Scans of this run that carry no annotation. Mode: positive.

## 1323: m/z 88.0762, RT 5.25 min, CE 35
intense: 88.076 | moderate: 70.066

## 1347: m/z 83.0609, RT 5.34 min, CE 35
intense: 83.061

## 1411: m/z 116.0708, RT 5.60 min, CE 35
intense: 70.066, 116.071

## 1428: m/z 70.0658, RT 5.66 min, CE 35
intense: 70.066 | faint: 68.050

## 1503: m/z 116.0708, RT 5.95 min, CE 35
intense: 70.066, 116.071

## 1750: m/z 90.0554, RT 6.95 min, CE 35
intense: 72.081 | moderate: 90.055 | faint: 70.066

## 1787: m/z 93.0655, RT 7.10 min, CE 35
intense: 93.065 | moderate: 66.035

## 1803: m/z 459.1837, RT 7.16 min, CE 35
intense: 127.033, 186.106, 230.096 | moderate: 60.082

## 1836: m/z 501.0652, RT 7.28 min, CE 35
intense: 126.022 | faint: 251.037

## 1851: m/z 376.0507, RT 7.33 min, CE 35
intense: 126.022

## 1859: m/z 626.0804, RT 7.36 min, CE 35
intense: 126.022 | moderate: 251.037

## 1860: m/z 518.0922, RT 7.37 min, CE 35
intense: 126.022 | moderate: 251.037

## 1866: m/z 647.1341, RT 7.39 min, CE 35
intense: 147.076 | moderate: 130.050 | faint: 126.022

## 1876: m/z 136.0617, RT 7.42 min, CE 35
intense: 136.062 | faint: 95.061, 119.035

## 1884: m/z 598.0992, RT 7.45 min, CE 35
intense: 136.062 | moderate: 348.070

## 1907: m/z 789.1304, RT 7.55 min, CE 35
intense: 136.062 | moderate: 232.083, 348.070, 428.037 | faint: 97.029, 184.073

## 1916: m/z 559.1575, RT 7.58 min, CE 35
intense: 212.095

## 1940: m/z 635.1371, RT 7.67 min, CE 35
intense: 136.062 | faint: 97.029, 348.071

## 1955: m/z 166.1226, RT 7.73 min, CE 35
intense: 166.123 | moderate: 122.097, 126.022 | faint: 102.022, 108.012, 120.081, 124.087, 125.071, 148.076

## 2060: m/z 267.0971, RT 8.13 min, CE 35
intense: 120.045

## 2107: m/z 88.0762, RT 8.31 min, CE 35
intense: 88.076 | moderate: 70.066

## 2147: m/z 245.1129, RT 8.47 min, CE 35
intense: 70.066 | moderate: 245.113 | faint: 148.060

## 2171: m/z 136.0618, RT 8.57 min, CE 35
intense: 136.062 | moderate: 95.061 | faint: 72.081, 91.055, 119.036

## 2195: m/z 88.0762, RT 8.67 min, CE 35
intense: 88.076 | moderate: 70.066

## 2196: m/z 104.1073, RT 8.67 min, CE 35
intense: 104.107 | faint: 58.066, 60.082

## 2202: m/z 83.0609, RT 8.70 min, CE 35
intense: 83.061 | faint: 56.099

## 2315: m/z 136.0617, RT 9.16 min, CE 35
intense: 136.062 | moderate: 95.061 | faint: 80.041, 90.018, 91.055, 114.092, 119.035

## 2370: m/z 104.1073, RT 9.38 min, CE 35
intense: 104.107 | faint: 58.066, 60.082

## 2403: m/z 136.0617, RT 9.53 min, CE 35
intense: 136.062 | moderate: 95.061 | faint: 91.055

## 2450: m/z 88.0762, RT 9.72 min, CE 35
intense: 88.076 | moderate: 70.066

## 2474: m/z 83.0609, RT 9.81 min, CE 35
intense: 83.061 | faint: 59.050

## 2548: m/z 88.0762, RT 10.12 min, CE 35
intense: 88.076 | moderate: 70.066

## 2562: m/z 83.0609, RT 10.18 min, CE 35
intense: 83.061 | faint: 51.860, 56.322, 59.821, 62.311, 64.614, 68.508, 73.525

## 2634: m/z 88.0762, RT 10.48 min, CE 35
intense: 88.076 | moderate: 70.066

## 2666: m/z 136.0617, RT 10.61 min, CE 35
intense: 136.062 | moderate: 95.061 | faint: 55.996, 71.069, 72.072, 91.055, 102.141

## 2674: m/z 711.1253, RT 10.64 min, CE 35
intense: 177.033, 231.044 | moderate: 130.050, 131.045, 179.048, 199.071, 209.005, 211.021, 235.021, 265.031, 288.065, 355.074 | faint: 145.061, 409.085

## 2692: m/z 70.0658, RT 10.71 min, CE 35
intense: 70.066 | faint: 68.050

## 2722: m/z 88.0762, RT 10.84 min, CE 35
intense: 88.076 | moderate: 70.066

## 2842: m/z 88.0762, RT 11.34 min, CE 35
intense: 88.076 | moderate: 70.066

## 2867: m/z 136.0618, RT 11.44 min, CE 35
intense: 136.062 | moderate: 95.061 | faint: 67.928, 91.055, 121.089

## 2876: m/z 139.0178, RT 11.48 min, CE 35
intense: 56.966, 95.024, 98.097 | moderate: 84.044, 97.065, 121.040

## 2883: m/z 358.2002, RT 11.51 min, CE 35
intense: 212.095

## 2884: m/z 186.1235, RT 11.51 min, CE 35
intense: 186.124 | faint: 75.878, 81.071, 121.967, 123.081, 144.982

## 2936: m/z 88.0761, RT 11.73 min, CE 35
intense: 88.076 | moderate: 70.066

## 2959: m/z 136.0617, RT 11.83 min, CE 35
intense: 95.061, 136.062 | faint: 91.055, 102.867, 127.148

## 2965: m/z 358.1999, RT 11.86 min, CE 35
intense: 212.095

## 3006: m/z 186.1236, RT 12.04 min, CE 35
intense: 186.124 | faint: 64.982, 72.081, 81.070, 121.967, 123.080, 123.117, 140.118

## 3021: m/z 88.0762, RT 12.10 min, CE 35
intense: 88.076 | moderate: 70.066

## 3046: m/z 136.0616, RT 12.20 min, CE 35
intense: 95.061, 136.062 | faint: 91.055, 119.036

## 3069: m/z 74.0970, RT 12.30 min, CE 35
intense: 74.097 | faint: 57.071

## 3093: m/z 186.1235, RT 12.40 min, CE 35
intense: 186.124 | faint: 81.071, 82.065, 121.967, 123.117, 140.118, 144.985, 151.076, 168.102, 170.118

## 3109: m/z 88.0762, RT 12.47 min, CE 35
intense: 88.076 | moderate: 70.066

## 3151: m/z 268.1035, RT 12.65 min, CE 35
intense: 136.062 | faint: 268.104

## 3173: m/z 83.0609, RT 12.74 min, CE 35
intense: 83.061 | faint: 61.425, 73.877

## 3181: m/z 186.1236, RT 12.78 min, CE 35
intense: 186.124 | faint: 65.031, 67.055, 81.071, 94.985, 105.931, 121.967, 123.117, 140.118, 151.075

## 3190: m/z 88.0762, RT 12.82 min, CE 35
intense: 88.076 | moderate: 70.066

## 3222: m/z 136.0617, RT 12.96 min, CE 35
intense: 95.061, 136.062 | faint: 86.088, 90.986, 91.055, 108.081, 121.089

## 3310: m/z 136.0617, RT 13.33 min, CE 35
intense: 95.061, 136.062 | faint: 61.035, 66.007, 91.055, 98.104

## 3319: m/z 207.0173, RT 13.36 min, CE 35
intense: 115.964, 133.975 | moderate: 73.066, 120.081, 124.088, 143.030, 156.991, 165.113 | faint: 116.972, 142.975, 148.088, 158.011, 166.098, 184.002

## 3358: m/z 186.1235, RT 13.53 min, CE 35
intense: 186.124 | faint: 59.946, 73.107, 81.071, 121.967, 123.081, 151.076, 168.102

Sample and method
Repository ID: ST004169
